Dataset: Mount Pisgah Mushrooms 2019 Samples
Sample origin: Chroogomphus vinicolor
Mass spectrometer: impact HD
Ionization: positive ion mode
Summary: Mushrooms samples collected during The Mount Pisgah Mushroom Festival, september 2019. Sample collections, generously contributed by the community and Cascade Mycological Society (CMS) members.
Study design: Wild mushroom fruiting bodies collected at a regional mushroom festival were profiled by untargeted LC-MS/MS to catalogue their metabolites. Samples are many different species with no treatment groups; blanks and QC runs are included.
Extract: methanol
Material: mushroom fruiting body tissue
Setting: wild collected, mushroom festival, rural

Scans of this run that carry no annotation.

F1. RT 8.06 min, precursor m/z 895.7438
>50%: 895.7442
15-50%: 893.7296
<15%: 73.0154 123.0120 147.0921 216.9022 248.8453 281.1168 319.2107 321.2278 381.1526 463.2166 557.3683 575.4977 587.5425 597.4810 615.4910 616.5050 638.4871 639.4910 640.5096 641.5144 717.4474 739.4477 837.3576 891.7014 893.5391

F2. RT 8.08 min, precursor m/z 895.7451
>50%: 895.7442
15-50%: 321.2296 893.7267
<15%: 197.0556 230.2327 295.1448 319.2144 322.2248 441.1268 501.2199 576.4954 597.4915 611.4523 613.4653 615.4955 616.5057 639.4924 640.4977 717.4461 718.4438 739.4388 763.4239 892.7155 893.6600

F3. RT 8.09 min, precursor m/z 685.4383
>50%: 685.4371
<15%: 95.0554 105.0436 123.0146 137.0305 176.0434 183.0435 193.0607 209.0583 237.0934 255.1040 269.1176 299.2988 310.3017 437.1974 562.4863 575.5010 622.0311 683.3560 683.6315

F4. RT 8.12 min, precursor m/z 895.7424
>50%: 895.7435
15-50%: 893.7247
<15%: 109.0705 132.9617 176.0437 235.1148 248.8444 319.2123 321.2308 322.2330 323.2435 335.2460 597.4838 615.4974 637.4857 639.4935 641.5163 717.4534 739.4332 740.4339 763.4305 766.4514 891.7384 892.7123 893.4905 893.8988

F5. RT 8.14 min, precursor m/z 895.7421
>50%: 895.7434
15-50%: 893.7299
<15%: 123.0159 181.0603 260.1557 319.2072 321.2290 322.2340 323.2408 437.1939 597.3251 613.4802 615.5019 637.4878 639.4984 640.5024 641.4952 717.4381 718.4598 739.4171 763.4327 765.4319 766.4598 892.7037 893.8770

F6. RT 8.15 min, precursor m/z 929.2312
>50%: 929.2303
<15%: 193.0666 355.0581 469.1973 717.4424 739.4324 740.4485 741.4443 743.4672 760.4914 764.4247 765.4501 804.5590 925.7732 926.7816 927.7257

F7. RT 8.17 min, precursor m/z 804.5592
>50%: 146.9572 621.4852 745.4806 804.5549
15-50%: 599.5029 622.4883 717.4500 746.4875 765.4454
<15%: 86.0646 104.0447 132.0798 161.1091 162.0272 164.9681 181.0656 248.0727 263.2186 461.1964 575.5044 576.5059 600.5057 601.5130 623.4846 625.5060 718.4598 739.4399 740.4395 747.4893 749.5160 763.4269 766.4538 767.4473 801.5754 801.6702 802.5863

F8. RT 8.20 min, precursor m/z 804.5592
>50%: 146.9575 621.4847 745.4816 804.5561
15-50%: 599.5039 600.5091 622.4869 717.4463 746.4825 763.4386 765.4568 766.4472
<15%: 67.0191 86.0640 132.0761 164.9677 176.0449 248.0748 263.2171 461.2048 465.2361 575.5159 601.5258 623.4908 625.5177 718.4539 739.4293 747.4861 750.5270 764.4525 767.4604 801.5806 801.6838 802.4993 802.5815 802.6869

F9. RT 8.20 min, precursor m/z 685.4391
>50%: 685.4356
<15%: 123.0162 176.0430 179.0466 211.0748 235.1166 249.1342 269.1293 307.1375 347.1840 367.1652 438.1860 575.5034 622.0237 628.5663 683.2675 683.3745 683.4395 683.5335 683.5880 683.6376

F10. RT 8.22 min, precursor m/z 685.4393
>50%: 685.4369
<15%: 122.0702 146.9789 181.0639 197.0595 200.9370 209.0545 251.1105 255.1032 295.0967 310.2972 437.1839 575.5005 627.5657 682.2897 683.3343 683.4548 683.6306

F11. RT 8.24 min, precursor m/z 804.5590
>50%: 146.9576 621.4856 745.4838 804.5596
15-50%: 599.5117 622.4894 717.4586 746.4836 765.4423
<15%: 132.0766 133.0772 147.9614 162.0282 164.9701 176.0440 237.1017 255.1032 443.2529 461.2003 465.2360 575.5021 600.5112 623.4952 625.5221 718.4422 739.4466 741.4260 747.4869 763.4359 766.4583 767.4517 801.5401 801.6057 801.6636 802.5836 802.6694

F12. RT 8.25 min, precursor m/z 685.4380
>50%: 685.4395
<15%: 176.0447 178.0688 193.0679 237.0927 265.1378 325.1470 338.0089 565.5645 575.4947 627.5737 683.4313 683.5468 683.6284

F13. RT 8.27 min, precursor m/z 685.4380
>50%: 685.4354
<15%: 123.0158 133.9943 137.0320 176.0467 251.1112 293.1594 340.1914 341.1454 411.1879 515.3302 565.5628 575.5010 622.0254 627.5774 683.3636 683.5154 683.5772 683.6461

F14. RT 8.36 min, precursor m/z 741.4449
>50%: 461.1979 741.4459
15-50%: 163.9856
<15%: 124.9079 133.9950 134.9781 165.0299 176.0480 184.9592 219.1162 224.0870 325.1994 343.2163 437.1924 462.2003 463.2096 464.2066 575.5096 576.5026 597.4799 598.4914 599.5066 600.4957 601.5215 602.5170 603.5333 738.4908 739.3450 739.4182 739.6745

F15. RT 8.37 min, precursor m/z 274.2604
>50%: 274.2595
15-50%: 256.2458
<15%: 70.0305 88.0453 102.0598 106.0562 117.0428 178.0612 184.9560 192.0711 218.0892 231.1028 254.2270

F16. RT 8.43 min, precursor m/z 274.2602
>50%: 274.2605
<15%: 70.0288 88.0436 91.0233 102.0623 106.0579 184.9599 193.0843 212.2148 226.2349 230.2301 254.2326 256.2475 257.2507

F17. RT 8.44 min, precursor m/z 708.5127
>50%: 495.2643 551.3279 607.3923 663.4559 664.4595
15-50%: 439.1959 496.2714 552.3318 608.3979
<15%: 123.0152 133.9944 164.0079 176.0461 199.0819 324.0388 327.0732 423.2305 492.2197 497.2654 553.3300 609.4025 622.0183 663.3871 665.4518 666.4714 706.3555 706.5465

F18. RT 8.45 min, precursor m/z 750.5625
>50%: 88.0811 495.2620 551.3270 607.3927 663.4553
15-50%: 496.2662 552.3301 608.3916 664.4587 750.5587
<15%: 86.0639 133.9916 162.0206 175.0085 176.0458 197.0582 237.0957 242.9238 255.1025 281.1237 309.1569 381.1751 439.2072 497.2659 553.3338 576.4938 609.3953 649.5196 665.4561 685.4238 686.4467 747.4833 747.5733 747.6239

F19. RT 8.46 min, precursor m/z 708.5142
>50%: 495.2632 551.3270 607.3903 663.4545
15-50%: 496.2663 552.3293 608.3951 664.4595
<15%: 133.9913 176.0441 197.0605 439.1976 440.2013 497.2665 553.3316 607.3304 609.3986 665.4623 666.4628 705.4655 708.5060

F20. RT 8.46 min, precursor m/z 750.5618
>50%: 495.2633 551.3279 607.3912 663.4543
15-50%: 88.0811 496.2654 552.3315 608.3947 664.4569
<15%: 71.0506 86.0655 89.0850 132.9618 195.0764 197.0602 235.1144 293.1589 365.1997 437.1991 439.1931 497.2643 553.3338 575.5054 607.3102 609.4086 665.4640 682.0809 685.4265 747.3716 747.4919 747.5705 750.5635

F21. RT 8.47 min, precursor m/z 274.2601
>50%: 274.2599
15-50%: 256.2481
<15%: 70.0337 88.0448 91.0224 102.0598 105.0462 106.0562 162.0291 191.0681 230.1224 233.1144 254.2291 257.2565 272.2250

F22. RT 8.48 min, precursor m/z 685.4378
>50%: 685.4374
<15%: 683.5967

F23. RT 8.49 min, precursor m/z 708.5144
>50%: 495.2625 551.3265 607.3905 663.4536
15-50%: 496.2650 552.3293 608.3957 609.3987 664.4584
<15%: 137.0302 176.0449 383.1244 437.1899 439.1991 497.2680 553.3257 665.4670

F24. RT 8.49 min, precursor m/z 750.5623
>50%: 88.0805 495.2623 551.3256 607.3932 608.3952 663.4539
15-50%: 496.2610 552.3304 664.4561
<15%: 86.0635 87.0232 89.0844 162.0296 174.9790 176.0434 181.0652 216.9101 279.1093 439.1924 440.2029 494.2733 497.2669 505.2751 552.2378 553.3276 597.4838 609.3976 610.3969 649.5241 665.4693 685.4319 687.4393 747.4500 748.4963 750.5605

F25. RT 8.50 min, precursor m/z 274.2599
>50%: 274.2604
15-50%: 256.2478
<15%: 88.0446 106.0575 148.0618 191.0681 257.2528

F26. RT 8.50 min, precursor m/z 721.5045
>50%: 685.4368
<15%: 120.9402 462.2013 495.2632 496.2662 551.3250 552.3289 599.5020 600.5104 601.5186 607.3906 608.3925 621.4836 622.4888 623.4998 663.4546 664.4573 686.4423 718.4504 719.4579

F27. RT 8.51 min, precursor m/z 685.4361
>50%: 685.4362

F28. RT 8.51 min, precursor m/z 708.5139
>50%: 495.2611 551.3256 607.3897 663.4538
15-50%: 439.1950 496.2655 552.3311 608.3944 664.4568
<15%: 440.2016 497.2672 553.3322 609.3987 665.4601

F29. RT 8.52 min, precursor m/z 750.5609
>50%: 88.0808 495.2620 551.3251 607.3893 663.4541
15-50%: 496.2629 552.3293 608.3920 664.4562
<15%: 86.0638 89.0834 176.0422 439.1971 440.2051 497.2638 553.3340 609.3961 665.4625 666.4641 685.4268 750.5652

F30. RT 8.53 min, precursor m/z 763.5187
>50%: 101.0411
15-50%: 104.0778
<15%: 86.0294 89.0102 102.0403 102.0976 104.0390 106.0366 109.0712 120.9384 121.0725 133.9948 135.0845 140.0450 162.0293 163.9835 176.0447 186.9833 191.0174 253.0902 295.1040 551.3192 552.3257 575.4978 576.5013 601.5245 602.5239 603.5253 604.5344 607.3859 663.4539 703.5939 760.4832 761.4799 761.6929 763.5197

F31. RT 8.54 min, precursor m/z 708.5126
>50%: 495.2615 551.3267 607.3897 663.4539
15-50%: 496.2668 552.3299 608.3912 664.4571
<15%: 383.1311 439.1983 440.1988 497.2677 553.3362 609.3972 665.4595

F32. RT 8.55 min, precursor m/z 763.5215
>50%: 101.0411
15-50%: 102.0434 106.0403 575.5002 576.4948
<15%: 88.0802 102.0968 104.0403 104.0763 133.9893 176.0448 180.9583 181.0640 421.2172 551.3192 577.4996 603.5336 607.3978 663.4607 701.5861 760.4912 761.5195

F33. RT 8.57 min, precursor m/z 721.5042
>50%: 685.4392
15-50%: 551.3289 599.5034 607.3934 621.4823 718.4489 719.4562
<15%: 120.9393 123.0889 307.1390 437.1970 439.2082 461.2037 462.2015 495.2667 496.2639 552.3297 575.4920 600.5027 601.5210 603.5275 608.4004 622.4893 623.5002 624.5043 625.5152 663.4564 664.4629 686.4403 703.4457 719.5956

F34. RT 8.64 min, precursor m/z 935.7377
>50%: 935.7379
<15%: 273.1309 333.2016 335.2141 599.4663 617.5128 655.4899 740.4315 763.4202 804.5585 845.6534 847.6439 850.6833 915.7149 932.7217 933.7217

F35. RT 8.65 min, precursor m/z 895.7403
>50%: 895.7424
15-50%: 893.7264
<15%: 176.0448 196.0830 230.2299 319.2095 321.2303 322.2258 322.2523 483.2532 575.4993 597.4892 613.4784 614.4803 615.4915 616.5029 617.5108 638.4885 639.4968 640.5025 641.4996 718.4442 763.4494 765.4489 892.7151 893.8958

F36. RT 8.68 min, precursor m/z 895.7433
>50%: 895.7411
15-50%: 893.7286
<15%: 126.0376 148.0196 175.0178 176.0441 319.2141 321.2277 322.2299 375.1795 553.2971 559.5093 575.5051 576.5110 615.4996 616.5002 617.5073 637.4823 639.4920 640.4946 641.5049 739.4319 763.4233 764.4561 767.5921 892.7224 893.8467

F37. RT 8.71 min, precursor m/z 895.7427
>50%: 895.7410
15-50%: 893.7257
<15%: 176.0438 191.0080 220.0890 235.1155 291.1563 293.1582 319.2111 321.2285 322.2311 559.5176 560.5240 575.5123 597.4743 613.4720 615.4918 617.5103 637.4735 639.4973 640.5112 641.4996 642.5069 717.4389 739.4262 740.4511 741.4484 763.4324 767.4526 891.7220 892.7218 893.6367

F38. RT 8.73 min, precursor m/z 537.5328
>50%: 282.2658
15-50%: 281.2810 283.2690 299.2926
<15%: 176.0439 284.2754 300.2952 535.3209 537.5309

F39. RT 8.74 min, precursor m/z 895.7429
>50%: 895.7428
15-50%: 321.2277 893.7244
<15%: 206.0449 212.0809 319.2148 322.2338 323.2384 559.5256 575.5174 597.4948 598.4440 613.4739 615.4953 616.5040 617.4880 618.5046 637.4761 639.5047 640.5035 641.5063 717.4415 741.4506 763.4323 891.7054 892.7056 893.4811

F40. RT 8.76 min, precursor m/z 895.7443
>50%: 895.7426
15-50%: 893.7281
<15%: 163.0522 175.0166 176.0412 319.2109 321.2293 322.2319 405.0154 559.5147 575.4965 576.5131 597.4941 598.4869 613.4748 615.4926 617.4980 619.5140 637.4851 639.4951 640.4950 645.4727 763.4262 765.4287 892.7117 893.6013
